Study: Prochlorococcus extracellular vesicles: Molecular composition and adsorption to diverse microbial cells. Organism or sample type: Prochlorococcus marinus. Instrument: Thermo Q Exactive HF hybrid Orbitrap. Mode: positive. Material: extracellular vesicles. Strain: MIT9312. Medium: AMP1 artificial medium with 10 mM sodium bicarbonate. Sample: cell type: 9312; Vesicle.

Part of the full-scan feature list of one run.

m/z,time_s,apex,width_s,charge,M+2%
258.977,1373,1.1e5,47,-,-
590.739,1373,5.0e4,6,-,-
688.714,1373,4.5e4,14,-,-
223.021,1373,4.1e4,40,-,-
404.848,1375,2.3e5,20,-,-
364.861,1375,2.0e5,13,-,-
244.997,1375,1.5e5,49,-,-
386.843,1375,1.3e5,14,-,-
488.792,1375,8.4e4,7,-,-
203.970,1375,7.9e4,45,-,-
660.729,1375,5.5e4,7,-,-
221.987,1375,5.4e4,7,-,-
488.830,1375,4.2e4,7,-,-
137.984,1376,5.6e5,30,-,-
240.925,1376,3.6e5,45,-,-
239.932,1376,2.8e5,13,-,-
128.118,1376,2.1e5,4,-,-
180.904,1376,2.0e5,44,-,-
220.896,1376,1.2e5,8,-,-
150.001,1376,8.3e4,12,-,-
218.955,1376,8.1e4,10,-,-
448.813,1376,7.9e4,7,-,-
251.949,1376,7.6e4,9,-,-
408.825,1376,6.0e4,6,-,-
237.001,1376,5.1e4,37,-,-
430.833,1376,3.8e4,5,-,-
238.898,1377,1.8e5,9,-,-
219.989,1377,1.6e5,12,-,-
124.938,1377,1.5e5,12,-,-
242.878,1377,1.3e5,8,-,-
426.830,1377,1.1e5,12,-,-
250.916,1377,8.7e4,8,-,-
144.952,1377,6.9e4,9,-,-
260.912,1377,4.7e4,8,-,-
163.133,1378,2.6e5,287,-,-
179.010,1378,2.4e5,14,-,-
260.880,1378,1.8e5,10,-,-
148.967,1378,1.5e5,10,-,-
94.547,1378,1.2e5,13,-,-
96.958,1378,7.7e4,10,-,-
598.836,1378,6.2e4,5,-,-
346.889,1379,3.0e5,12,-,-
136.950,1379,2.8e5,17,-,-
390.852,1379,2.0e5,7,-,-
325.915,1379,1.6e5,9,-,-
284.927,1379,1.6e5,9,-,-
263.947,1379,1.2e5,6,-,-
165.964,1379,1.2e5,10,-,-
350.899,1379,1.1e5,12,-,-
139.061,1379,9.3e4,189,-,-
288.860,1379,9.0e4,6,-,-
430.871,1379,8.0e4,6,-,-
282.871,1379,7.9e4,8,-,-
272.897,1379,7.5e4,5,-,-
352.864,1379,7.5e4,6,-,-
350.835,1379,6.6e4,4,-,-
241.965,1379,6.1e4,14,-,-
184.920,1380,2.5e5,11,-,-
347.897,1380,2.2e5,9,-,-
620.819,1380,2.2e5,11,-,-
452.853,1380,2.1e5,9,-,-
474.835,1380,1.7e5,12,-,-
368.871,1380,1.2e5,7,-,-
394.856,1380,1.2e5,7,-,-
162.962,1380,1.1e5,6,-,-
146.926,1380,1.0e5,7,-,-
326.852,1380,9.5e4,6,-,-
500.822,1380,8.9e4,6,-,-
366.844,1380,8.2e4,6,-,-
328.853,1381,3.8e5,10,-,-
214.939,1381,3.3e5,24,-,-
250.892,1381,3.0e5,12,-,-
226.930,1381,3.0e5,12,-,-
346.863,1381,2.0e5,8,-,-
642.799,1381,1.8e5,14,-,-
368.845,1381,1.8e5,9,-,-
162.929,1381,1.6e5,15,-,-
129.332,1381,1.5e5,4,-,-
434.849,1381,1.5e5,6,-,-
416.838,1381,1.3e5,9,-,-
566.791,1381,1.2e5,7,-,-
580.799,1381,1.1e5,6,-,-
215.973,1381,9.3e4,8,-,-
350.867,1382,5.0e5,11,-,-
225.001,1382,4.2e5,11,-,-
177.976,1382,2.5e5,10,-,-
558.818,1382,1.8e5,9,-,-
434.817,1382,1.8e5,13,-,-
333.901,1382,1.8e5,13,-,-
536.836,1382,1.6e5,7,-,-
518.800,1382,1.5e5,9,-,-
810.764,1382,9.2e4,4,-,-
542.857,1382,9.1e4,5,-,-
224.912,1382,8.5e4,5,-,-
227.970,1383,4.9e5,14,-,-
530.814,1383,3.8e5,5,-,-
412.835,1383,2.6e5,9,-,-
95.044,1383,2.3e5,24,-,-
163.996,1383,2.2e5,14,-,-
726.783,1383,1.7e5,9,-,-
348.878,1383,1.3e5,18,-,-
496.818,1383,1.1e5,9,-,-
540.781,1383,1.0e5,5,-,-
414.850,1384,3.5e5,24,-,-
290.884,1384,3.0e5,13,-,-
242.914,1384,2.8e5,14,-,-
284.907,1384,1.9e5,12,-,-
334.898,1384,1.8e5,14,-,-
334.874,1384,1.5e5,9,-,-
139.087,1384,1.5e5,754,-,-
294.892,1384,1.3e5,10,-,-
664.782,1384,1.2e5,6,-,-
312.892,1384,1.1e5,8,-,-
252.916,1384,4.0e5,11,-,-
374.857,1384,3.7e5,22,-,-
442.863,1384,2.3e5,3,-,-
356.856,1384,2.1e5,12,-,-
129.031,1384,2.0e5,8,-,-
254.899,1384,1.6e5,10,-,-
191.104,1384,1.5e5,389,-,-
128.876,1384,1.3e5,6,-,-
816.779,1384,1.2e5,7,-,-
504.836,1385,5.5e5,27,-,-
478.877,1385,5.3e5,17,-,-
734.768,1385,4.5e5,22,-,-
350.879,1385,4.0e5,19,-,-
466.843,1385,2.9e5,16,-,-
400.870,1385,2.1e5,13,-,-
454.843,1385,2.0e5,8,-,-
531.817,1385,1.8e5,7,-,-
243.948,1385,1.7e5,12,-,-
396.848,1385,1.6e5,7,-,-
572.807,1385,1.5e5,7,-,-
586.786,1385,1.2e5,18,-,-
308.886,1386,5.6e5,22,-,-
394.895,1386,5.5e5,15,-,-
858.770,1386,5.1e5,24,-,-
129.332,1386,4.4e5,11,-,-
292.876,1386,3.4e5,24,-,-
809.779,1386,1.6e5,4,-,-
268.901,1386,1.6e5,13,-,-
228.909,1386,1.5e5,11,-,-
152.082,1387,3.5e5,297,-,-
289.939,1387,2.1e5,13,-,-
646.841,1387,2.0e5,13,-,-
532.814,1387,1.8e5,8,-,-
478.859,1387,7.7e4,11,-,-
373.894,1387,7.4e4,8,-,-
712.788,1388,4.6e5,17,-,-
306.889,1388,4.1e5,13,-,-
778.734,1388,3.9e5,28,-,-
796.770,1388,3.8e5,22,-,-
546.794,1388,2.4e5,12,-,-
756.721,1388,1.9e5,6,-,-
372.861,1389,3.2e5,14,-,-
818.751,1389,2.9e5,12,-,-
360.896,1389,2.7e5,17,-,-
652.759,1389,2.5e5,18,-,-
790.823,1389,2.4e5,10,-,-
440.829,1389,9.1e4,6,-,-
544.798,1390,3.3e5,28,-,-
840.733,1390,2.8e5,13,-,-
756.799,1390,2.4e5,6,-,-
212.033,1390,1.9e5,16,-,-
760.753,1390,9.2e4,13,-,-
399.874,1391,3.0e5,14,-,-
480.822,1391,1.7e5,12,-,-
842.758,1391,1.0e5,7,-,-
438.833,1392,5.0e5,27,-,-
782.737,1392,3.0e5,30,-,-
566.806,1392,4.3e5,18,-,-
800.717,1392,4.1e5,30,-,-
734.818,1392,2.8e5,9,-,-
190.954,1392,1.1e5,9,-,-
855.720,1393,3.3e5,21,-,-
745.809,1393,3.1e5,12,-,-
634.771,1393,2.1e5,6,-,-
789.777,1393,1.3e5,9,-,-
234.077,1394,4.1e5,30,-,-
882.771,1394,2.9e5,13,-,-
292.920,1394,2.3e5,8,-,-
719.303,1394,2.0e5,5,-,-
776.808,1395,4.3e5,16,-,-
871.782,1395,4.1e5,6,-,-
787.799,1395,3.8e5,9,-,-
756.754,1395,3.5e5,10,-,-
650.761,1395,2.4e5,19,-,-
714.809,1395,2.2e5,10,-,-
802.737,1395,2.0e5,8,-,-
824.802,1396,2.4e5,7,-,-
590.854,1396,2.3e5,8,-,-
122.547,1397,3.3e5,54,-,-
293.955,1397,3.2e5,14,-,-
687.754,1397,2.7e5,13,-,-
129.332,1398,4.7e5,18,-,-
860.790,1398,4.1e5,30,-,-
554.816,1398,4.0e5,12,-,-
880.751,1398,2.8e5,5,-,-
767.791,1398,2.7e5,8,-,-
862.716,1398,2.3e5,6,-,-
